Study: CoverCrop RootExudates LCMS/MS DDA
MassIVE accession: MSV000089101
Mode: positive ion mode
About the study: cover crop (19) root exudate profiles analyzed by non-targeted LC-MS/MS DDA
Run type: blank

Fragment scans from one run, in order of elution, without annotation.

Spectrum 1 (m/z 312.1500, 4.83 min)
m/e: 77.0350 80.0300 83.0888 93.0683 107.0535 109.9842 115.0658 123.0476 137.0551 137.1015 146.0997 147.0809 154.1157 155.0683 173.1095 177.0587 184.0155 205.0546 213.1155 253.0712 273.1403 297.1201
abundance: 52 80 52 80 48 68 70 48 56 48 64 92 52 72 60 62 54 60 100 50 52 90

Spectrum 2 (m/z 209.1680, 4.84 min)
m/e: 55.0573 83.0872 84.0952 84.9633 91.0522 93.0714 100.0734 100.0840 127.1240 128.1287 135.0858 195.0995
abundance: 8 9 7 7 5 6 8 6 100 7 4 7

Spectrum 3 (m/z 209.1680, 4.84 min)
m/e: 83.0832 83.0901 84.9623 127.1238 128.1252 195.1069
abundance: 7 8 12 100 4 6

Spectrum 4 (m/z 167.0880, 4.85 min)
m/e: 65.0423 68.0494 79.0531 79.0618 80.0503 81.0559 81.0623 82.0523 82.0574 82.0654 83.0543 84.9600 91.0540 93.0675 94.0677 95.0612 95.0658 97.0756 122.1035 122.1099 127.0551 140.0680
abundance: 7 6 11 5 44 7 5 8 18 20 8 100 16 7 24 15 13 9 9 10 8 6

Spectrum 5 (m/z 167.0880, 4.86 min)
m/e: 65.0370 67.0431 77.0376 77.0436 79.0519 80.0495 81.0563 82.0519 82.0601 82.0663 82.0744 83.0606 83.0714 84.9590 91.0523 91.0579 94.0656 95.0595 96.0666 96.0736 105.0729 106.0752
abundance: 8 11 9 23 16 40 10 47 8 16 11 28 10 100 23 22 42 24 9 15 10 10

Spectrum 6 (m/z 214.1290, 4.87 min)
m/e: 90.9036 199.1363 200.1379
abundance: 4 100 13

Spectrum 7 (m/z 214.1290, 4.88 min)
m/e: 170.1007 171.1048 198.1354 199.1369 200.1456
abundance: 6 5 5 100 7

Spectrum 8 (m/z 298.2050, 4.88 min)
m/e: 67.0540 95.0877 105.0417 117.0730 121.1032 127.0645 135.1218 145.0042 145.0990 151.1198 152.1407 160.1197 162.1290 170.1186 180.1401 181.1420 189.0526 198.1401 198.1530 201.0257 211.1533 238.2013
abundance: 5 9 5 6 6 4 6 5 8 5 7 4 14 5 100 10 6 13 77 5 10 6

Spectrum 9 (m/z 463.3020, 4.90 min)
m/e: 112.1142 122.0642 150.0247 188.1026 210.0736 270.0765 275.0506 279.1339 287.1013 342.0550 350.0785 351.1290 356.2097 360.1635 363.0368 364.1444 385.9524 409.2744 411.8640 417.0912 428.2328 436.2390
abundance: 87 34 36 36 39 36 38 80 39 59 61 49 74 41 80 46 64 39 100 36 44 41

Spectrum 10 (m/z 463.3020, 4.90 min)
m/e: 83.0625 102.0562 110.0750 114.0527 132.1082 176.0736 201.9495 211.1522 249.0526 261.0947 263.1440 265.0669 266.1229 288.0151 340.1750 342.9701 349.0917 368.2312 373.7789 402.2605 419.1924 447.1975
abundance: 27 44 31 28 33 28 30 26 24 30 29 26 35 68 38 40 29 31 100 35 26 31

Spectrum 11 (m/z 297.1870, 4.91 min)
m/e: 57.0724 74.0256 88.0384 100.1117 115.0483 125.0227 126.1322 133.0682 142.1212 152.0359 156.0989 156.1086 169.1326 169.1471 170.1424 186.0267 198.1474 215.1432 216.1036 216.1460 238.1257 251.2141
abundance: 11 14 9 23 17 10 42 10 25 18 20 20 100 36 13 14 11 68 9 9 15 49

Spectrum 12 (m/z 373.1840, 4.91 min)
m/e: 81.0701 89.0587 117.0738 133.0879 153.0608 162.0551 163.0789 170.1165 175.0688 177.1139 198.1464 202.1196 229.1338 261.1385 265.8302 291.1043 300.0912 311.9672 314.1943 334.1057 359.1886 373.1849
abundance: 16 28 16 82 16 26 18 17 23 19 20 26 24 33 23 33 17 20 47 19 17 100

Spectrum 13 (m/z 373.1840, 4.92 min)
m/e: 89.0566 89.0650 114.0889 131.0778 133.0854 134.0926 139.0406 151.0957 182.0331 182.0520 219.1030 221.1570 229.1331 246.1224 252.2027 253.0739 276.2332 283.1250 284.1799 313.1563 333.1294 341.1121
abundance: 80 54 42 42 48 86 32 28 28 54 44 74 42 36 35 53 30 45 31 100 45 32

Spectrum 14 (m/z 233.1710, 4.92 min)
m/e: 69.0447 151.1255 152.1247
abundance: 59 100 6

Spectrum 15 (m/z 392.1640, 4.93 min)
m/e: 70.0667 91.0553 109.0696 114.0972 128.1100 134.1096 167.0736 170.9511 175.0250 193.0853 209.0819 216.0380 217.1344 219.1414 227.0977 236.1712 280.1483 285.1558 337.0960 351.1588 351.1840 374.2492
abundance: 45 33 100 64 68 35 62 35 36 43 53 46 41 43 35 35 36 90 78 64 36 85

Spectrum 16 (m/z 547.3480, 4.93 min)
m/e: 117.1016 133.0854 143.1093 175.1005 177.1086 204.0824 209.0914 217.0951 221.1379 246.1442 273.1571 277.1732 294.0573 360.1203 424.7880 445.3361 461.7131 476.1275 481.7466 487.3051 512.1486 529.2170
abundance: 31 100 18 12 34 15 21 12 20 15 14 12 13 18 12 14 21 20 18 28 14 36

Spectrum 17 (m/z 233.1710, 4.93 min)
m/e: 69.0453 151.1240 151.1326 152.1287
abundance: 90 100 20 14

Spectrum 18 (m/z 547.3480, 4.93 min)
m/e: 89.0613 105.0891 133.0840 133.0943 177.1113 178.1180 187.1305 220.0904 220.1127 222.1052 270.2138 281.1584 313.1246 314.9611 327.1985 332.2104 343.0516 368.2475 385.1469 386.2204 498.1718 505.1772
abundance: 100 18 80 35 46 22 27 19 20 26 19 25 37 22 30 35 25 19 42 19 20 43

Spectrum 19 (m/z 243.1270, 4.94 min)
m/e: 77.0364 84.9596 86.0960 123.0793 137.0094 143.0860 146.0696 151.0461 156.9626 161.0901 171.1194 183.0994 187.1064 188.1028 210.1276 210.1382 214.1140 225.1426 226.1333 226.1611 226.2113 235.0248
abundance: 6 6 6 10 13 6 5 6 5 50 10 6 6 8 15 7 10 19 8 100 5 5

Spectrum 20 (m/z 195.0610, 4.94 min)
m/e: 65.0377 72.9384 77.0388 79.0548 81.0351 84.0648 85.9545 92.0476 92.0555 92.9688 93.0576 107.0869 113.9590 119.0696 139.0392 152.0591 166.0762 167.0750 168.0765 180.0844 181.0828 181.0925
abundance: 16 7 10 6 7 12 6 100 67 8 4 6 6 7 5 7 5 11 10 6 6 7

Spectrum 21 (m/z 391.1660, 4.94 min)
m/e: 115.0238 121.0916 127.0633 136.0792 142.1266 162.0255 176.0562 196.1070 202.1077 223.0408 247.1248 250.1782 263.1325 263.1834 265.1236 287.0619 292.1625 320.2336 327.9738 333.1889 367.0667 391.1673
abundance: 17 38 20 16 16 19 17 100 21 26 17 67 40 63 17 17 18 21 26 29 26 35

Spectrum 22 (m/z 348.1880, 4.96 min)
m/e: 216.1790 256.2075 256.2343 257.2074 257.2187 284.2082 302.2119 303.2196 307.1467 307.1589 330.2077
abundance: 4 100 4 11 9 9 72 15 6 18 17

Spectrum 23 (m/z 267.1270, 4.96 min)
m/e: 81.0739 95.0875 105.0725 116.9746 119.0890 121.0986 123.0848 133.0763 135.0907 175.1479 176.1428 177.0886 203.1404 203.1539 203.1612 204.1617 213.1496 225.1519 231.1588 239.1477 250.1687 252.1641
abundance: 31 24 23 24 100 28 36 27 25 27 23 55 25 38 59 54 21 74 25 25 57 25

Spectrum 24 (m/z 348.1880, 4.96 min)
m/e: 120.0846 124.0851 221.1013 243.1012 248.1623 256.2076 284.2019 284.2131 302.2122 303.2162 307.1517 330.2029 330.2144 331.2148
abundance: 7 6 5 4 5 100 6 4 96 9 12 24 7 8

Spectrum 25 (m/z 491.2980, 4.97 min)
m/e: 89.0653 193.0499 206.1134 225.0448 278.1373 282.1252 311.1925 325.1818 327.2056 334.0609 351.2239 377.2290 388.1769 397.0829 398.1006 404.2871 409.1021 427.2917 429.2698 450.2819 456.2835 487.2013
abundance: 67 73 46 48 73 56 52 50 87 54 48 50 88 48 50 94 62 100 73 50 56 48

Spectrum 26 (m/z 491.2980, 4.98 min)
m/e: 89.0659 131.0421 163.0671 193.0544 222.0777 258.1042 280.1182 285.2097 317.0867 380.1904 387.1085 394.2735 421.1899 422.1747 427.7898 427.8084 451.1510 455.1164 473.3427 477.2245 480.3821 480.7979
abundance: 64 58 58 84 82 58 69 82 69 71 67 62 76 58 98 100 64 84 64 69 71 76

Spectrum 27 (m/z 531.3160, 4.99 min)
m/e: 81.0683 83.0919 87.0424 89.0583 89.0648 99.0814 99.0880 117.0619 133.0870 134.0864 143.1093 151.0979 177.1134 200.0496 239.1480 247.1342 283.1731 335.8856 415.2523 494.7058 496.2440 516.8940
abundance: 11 8 10 23 42 10 20 7 100 18 15 12 35 9 8 10 11 7 13 13 8 13

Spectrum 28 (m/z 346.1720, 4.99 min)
m/e: 109.1026 135.1163 139.0933 187.0814 254.1936 256.2011 256.2115 257.2141 264.1861 300.1953 300.2105 301.2021 329.1991
abundance: 5 4 4 5 48 9 10 5 5 100 32 12 8

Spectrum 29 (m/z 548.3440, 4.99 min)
m/e: 87.0439 89.0614 99.0783 99.0836 125.0967 133.0850 177.1071 177.1178 187.1380 209.1261 229.1479 239.1520 275.1750 293.1997 384.7887 472.1671 486.1257 488.8749 489.2042 531.3390 532.3451 538.8432
abundance: 5 37 5 12 5 100 4 26 10 6 6 16 4 5 5 5 4 5 4 38 8 6

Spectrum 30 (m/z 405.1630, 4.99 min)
m/e: 347.1885 365.1925 387.1838
abundance: 10 100 4

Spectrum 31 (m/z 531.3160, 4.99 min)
m/e: 89.0613 99.0394 99.0741 99.0806 101.0287 104.1159 131.0647 131.0744 133.0848 133.0957 143.1022 177.1042 177.1123 209.1438 227.7402 239.1547 249.1635 312.1828 399.1753 413.2171 446.7325 531.3170
abundance: 76 8 6 17 6 9 7 10 100 25 7 9 12 6 10 10 6 6 13 6 6 15

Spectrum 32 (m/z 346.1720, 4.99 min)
m/e: 128.1088 167.0434 176.0654 183.0780 183.0878 184.1443 206.1606 223.0834 254.1918 255.1871 256.2066 265.0781 275.8546 276.9960 277.2383 287.9529 293.2084 300.1949 300.2130 301.1982 328.1862 329.1856
abundance: 5 5 6 9 8 8 9 7 53 5 26 5 7 7 10 5 9 100 18 21 6 8

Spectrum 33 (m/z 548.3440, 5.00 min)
m/e: 89.0579 99.0817 100.0888 133.0861 133.0923 149.0614 151.0741 177.1046 177.1152 239.1488 265.1747 274.1451 275.1872 283.1801 287.0863 298.1147 326.6869 333.2175 382.0786 462.2830 485.1000 531.3397
abundance: 27 13 8 100 48 9 9 11 18 13 11 9 10 13 9 15 13 16 16 10 9 24

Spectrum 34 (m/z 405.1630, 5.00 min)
m/e: 307.1537 347.1417 347.1805 365.1918
abundance: 6 5 7 100

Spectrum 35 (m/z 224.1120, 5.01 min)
m/e: 208.1126 209.1197 210.1208
abundance: 59 100 7

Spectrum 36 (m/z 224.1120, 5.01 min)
m/e: 208.1124 209.1196 210.1244
abundance: 60 100 12

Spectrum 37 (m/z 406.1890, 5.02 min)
m/e: 307.1529 347.1776 347.1917 365.1947 366.1916
abundance: 5 4 5 100 6

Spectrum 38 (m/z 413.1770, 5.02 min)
m/e: 83.0934 102.0786 109.1049 114.0902 138.0526 178.1247 195.0378 236.1669 251.1269 264.1278 281.1802 310.7660 334.2380 349.1999 349.2129 350.2029 353.1207 355.1647 355.2571 357.1499 375.2357 413.1791
abundance: 15 45 11 23 12 13 12 16 100 13 14 18 14 73 45 15 17 11 26 12 13 17

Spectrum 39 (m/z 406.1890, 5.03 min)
m/e: 307.1639 347.1806 365.1936 366.1910
abundance: 5 12 100 5

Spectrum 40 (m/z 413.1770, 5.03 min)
m/e: 98.9847 114.0868 114.0951 173.1046 209.0820 235.0882 236.1754 242.1917 251.1275 252.1234 259.1902 278.1226 349.1976 350.2065 356.7761 369.2994 372.1618 395.1824 395.1967 395.2847 396.2773 396.3296
abundance: 16 15 13 13 12 12 14 13 91 26 13 13 100 20 11 16 12 14 21 14 13 13

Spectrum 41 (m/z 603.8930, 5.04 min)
m/e: 89.0586 110.9840 136.1046 168.0709 217.1128 252.7630 259.1392 281.0080 310.1865 366.2591 382.1321 383.2468 405.7656 411.2270 418.6505 466.2740 506.2795 518.3610 523.2521 533.0956 552.5508 594.5014
abundance: 32 82 55 55 37 31 33 28 100 37 42 29 33 35 82 29 32 36 37 31 28 31

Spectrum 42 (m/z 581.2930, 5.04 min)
m/e: 114.1017 144.0852 185.0711 255.0611 276.0804 309.1851 340.2649 345.0328 378.2008 386.6754 386.7517 399.0975 428.7045 430.4718 439.3688 447.1676 461.8397 509.8893 523.2789 539.2633 546.0530 573.9039
abundance: 96 57 50 45 50 45 50 70 54 50 88 80 59 64 46 59 55 82 71 46 46 100

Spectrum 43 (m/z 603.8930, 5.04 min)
m/e: 209.9976 260.1054 263.1313 296.1761 299.1314 307.1537 366.2016 367.1366 405.9584 410.1283 422.2117 429.9282 431.1498 438.4789 459.7600 470.0325 476.2936 484.2600 486.0871 543.2840 576.8981 582.5539
abundance: 42 44 50 75 85 58 50 100 60 69 67 65 46 52 92 50 50 52 46 44 69 44

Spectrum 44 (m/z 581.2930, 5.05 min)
m/e: 269.9939 305.0782 341.0661 352.0310 365.1909 367.1927 369.8671 396.8148 414.7061 441.1457 449.3519 453.2330 468.2348 471.1699 496.6643 499.0500 503.1490 509.2419 518.2025 523.2863 545.3720 577.7144
abundance: 41 43 33 32 81 34 34 33 33 48 32 69 49 77 38 32 69 39 51 100 46 32

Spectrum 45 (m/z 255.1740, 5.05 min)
m/e: 79.0563 83.0852 95.0856 100.1168 109.0680 110.0973 110.1039 111.0444 111.1003 111.1073 113.0446 113.0998 127.0400 138.0898 138.0959 144.0447 170.0859 195.0662 199.1415 210.1924 227.1060 238.1626
abundance: 9 20 9 29 10 16 26 9 16 24 8 13 8 61 17 8 7 17 12 25 13 100

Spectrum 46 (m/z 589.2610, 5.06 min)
m/e: 103.0362 104.1078 115.0205 161.0883 177.1180 343.3953 348.1603 391.0855 391.1282 399.0908 406.0798 424.4901 445.2130 461.7433 469.1679 474.5209 479.8084 484.5926 505.1707 546.2325 567.8688 581.2719
abundance: 61 84 59 100 49 49 69 65 80 53 49 53 86 69 59 49 63 55 49 63 51 69

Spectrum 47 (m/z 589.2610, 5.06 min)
m/e: 85.0334 89.0643 142.0938 146.0644 191.1853 215.0892 240.1603 285.1812 304.9203 315.2093 329.0926 334.3960 358.7123 368.7746 370.0992 391.2188 406.1181 419.1955 459.1142 460.2678 464.5165 589.2600
abundance: 23 26 34 30 25 32 29 43 24 26 49 34 26 28 39 28 27 48 27 25 30 100

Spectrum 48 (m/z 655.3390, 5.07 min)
m/e: 181.0844 193.0440 205.0415 275.1850 285.1560 331.9369 365.2222 374.7928 385.0369 411.3216 427.1642 430.1427 454.1316 463.2748 492.1574 493.5665 510.4217 554.4335 580.1924 619.8516 625.2338 650.7175
abundance: 64 64 96 87 96 53 51 64 56 67 93 64 53 53 69 53 73 100 60 69 58 64

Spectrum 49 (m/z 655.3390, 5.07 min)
m/e: 206.0537 224.1442 249.1297 269.1680 280.1432 290.1898 302.0636 351.1390 355.2399 366.1854 393.2985 412.7078 415.1372 429.1516 439.2412 464.1885 541.7397 557.0252 569.7083 576.7902 601.2252 615.0453
abundance: 50 54 100 81 73 54 58 54 48 62 69 56 50 60 54 73 63 54 100 50 48 50

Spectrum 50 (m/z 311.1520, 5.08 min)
m/e: 79.0562 91.0550 99.0471 100.1156 147.0395 149.0978 165.0238 166.0894 185.1297 193.1744 223.1523 225.0867 225.1197 235.0989 237.1147 249.1450 249.1581 249.1955 276.1992 293.1754 294.2484 295.1317
abundance: 70 61 44 39 56 93 35 38 41 36 44 54 35 59 99 100 41 66 36 51 41 38

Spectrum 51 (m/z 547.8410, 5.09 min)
m/e: 114.0909 263.1376 278.1067 290.0526 296.1493 317.7912 330.3329 347.1866 354.2496 358.2445 363.2797 382.2371 388.7314 394.1998 399.0781 407.3245 409.7623 439.2227 456.3952 476.2917 511.3169 530.3096
abundance: 36 56 33 29 100 29 31 36 39 52 30 29 62 29 58 37 29 36 35 35 43 31

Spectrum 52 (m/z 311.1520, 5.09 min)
m/e: 58.0279 99.0816 116.0645 126.0954 138.0442 147.0375 147.0477 163.1061 179.1133 191.1100 193.0948 207.0957 225.0753 227.1630 228.8961 229.0995 237.1100 252.1483 275.1613 276.1240 294.2548 311.1522
abundance: 22 21 28 25 19 65 48 17 17 29 39 17 25 25 20 25 100 20 24 17 36 31

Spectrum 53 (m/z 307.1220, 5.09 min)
m/e: 91.0526 110.9790 122.0436 135.0842 141.0827 152.0714 185.1074 207.0838 207.0955 215.1859 225.0999 239.1213 246.2225 249.0882 249.1279 267.1452 267.1591 271.1682 279.2060 289.1445 289.1998 290.1445
abundance: 46 42 53 57 39 48 54 91 97 42 100 60 70 53 90 52 51 60 41 98 51 53

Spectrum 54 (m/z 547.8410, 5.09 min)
m/e: 121.0880 140.0699 184.0701 203.0013 208.1420 261.1133 269.1367 306.3355 330.1178 366.2178 369.0895 407.7053 441.0477 443.1627 450.1213 457.2550 463.3182 469.7991 489.3213 503.2389 512.8857 539.8426
abundance: 37 57 39 76 31 33 31 35 48 57 33 48 55 40 100 35 31 58 34 45 33 36

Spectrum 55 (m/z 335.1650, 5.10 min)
m/e: 91.0545 95.0661 117.0769 128.0623 155.0577 173.9780 199.1499 200.1281 217.0143 223.1541 253.0928 263.1291 275.1609 275.1754 276.1742 277.0582 288.1376 292.1876 292.2035 295.2182 314.1567 319.2523
abundance: 29 68 21 27 22 40 22 24 22 43 28 30 41 56 34 100 23 49 29 33 24 24

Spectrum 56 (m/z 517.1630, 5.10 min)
m/e: 89.0620 128.0752 170.0553 189.0555 196.0882 211.1558 212.9520 238.0878 246.1606 249.0135 273.9558 278.1245 286.6896 350.1271 357.1724 382.1815 395.1431 405.1980 437.1255 438.7936 445.2080 457.1548
abundance: 43 57 47 58 78 53 50 53 72 100 48 45 85 55 75 47 77 57 47 68 55 52

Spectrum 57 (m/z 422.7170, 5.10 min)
m/e: 99.0599 146.1008 150.0218 182.1501 200.1366 207.0689 210.1497 228.9847 229.0629 234.0665 234.0817 239.0366 239.0788 247.1282 250.1776 261.1543 325.1922 339.1207 342.1452 366.2070 383.1498 388.2725
abundance: 30 30 32 42 45 37 30 38 100 80 31 34 41 37 31 60 49 43 37 32 41 32

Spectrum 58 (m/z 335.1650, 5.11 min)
m/e: 93.0723 99.0504 105.0651 148.1158 154.0566 160.1052 167.0437 171.0788 189.0474 192.1475 196.1664 226.0969 231.0745 260.1643 261.0863 275.1607 275.1735 291.1661 292.1840 293.1941 301.2166 319.1986
abundance: 29 36 33 45 39 39 34 46 49 42 34 60 35 32 86 100 39 38 84 62 32 35

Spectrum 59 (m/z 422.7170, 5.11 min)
m/e: 87.0464 111.0498 112.1109 131.0687 143.0455 170.9725 191.0704 199.0389 203.0731 219.0656 221.9626 263.0829 276.1584 279.0780 281.1618 302.1254 314.1427 317.2162 321.1660 352.1890 405.2239 405.2552
abundance: 19 26 19 32 100 19 26 34 19 30 24 19 25 20 30 29 23 22 30 33 37 37

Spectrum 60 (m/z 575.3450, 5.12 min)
m/e: 89.0565 89.0614 99.0496 131.0788 133.0851 175.0993 177.1093 221.1372 231.1631 256.9004 316.1634 325.1168 348.0547 352.1342 354.0494 404.3033 496.2773 525.2702 528.7748 531.2666 531.3329 559.0071
abundance: 18 69 11 6 100 7 37 9 20 6 6 7 7 6 6 9 12 8 6 7 7 12

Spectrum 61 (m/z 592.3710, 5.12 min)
m/e: 89.0591 89.0662 99.0822 113.1045 133.0865 143.1135 175.1003 177.1063 177.1167 195.1249 221.1367 222.1517 231.1564 239.1588 283.1812 327.2139 335.0408 363.1817 387.1504 575.3551 575.3732 576.3621
abundance: 16 6 7 8 100 7 11 7 30 14 7 6 9 16 12 10 7 6 11 15 36 9

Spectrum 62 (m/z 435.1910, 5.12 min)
m/e: 83.0497 84.0134 112.1135 114.0947 138.0347 184.0712 209.0428 209.0829 221.1403 233.0524 277.1653 298.1069 300.1309 312.9546 333.2247 335.1630 336.1525 337.1875 358.1673 371.0162 406.2206 427.2357
abundance: 51 39 39 83 56 80 41 48 39 44 41 44 54 39 39 84 75 41 41 100 44 46

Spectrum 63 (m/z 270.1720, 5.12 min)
m/e: 97.0680 99.0808 113.9691 114.0949 121.0300 130.0690 138.1273 151.0640 159.1251 180.1056 189.1113 207.1162 209.1705 212.1092 226.1326 227.1165 229.1036 240.1491 241.1047 252.0980 252.1353 252.1701
abundance: 19 42 24 55 24 21 20 20 19 20 100 21 29 23 28 20 35 26 19 21 21 83
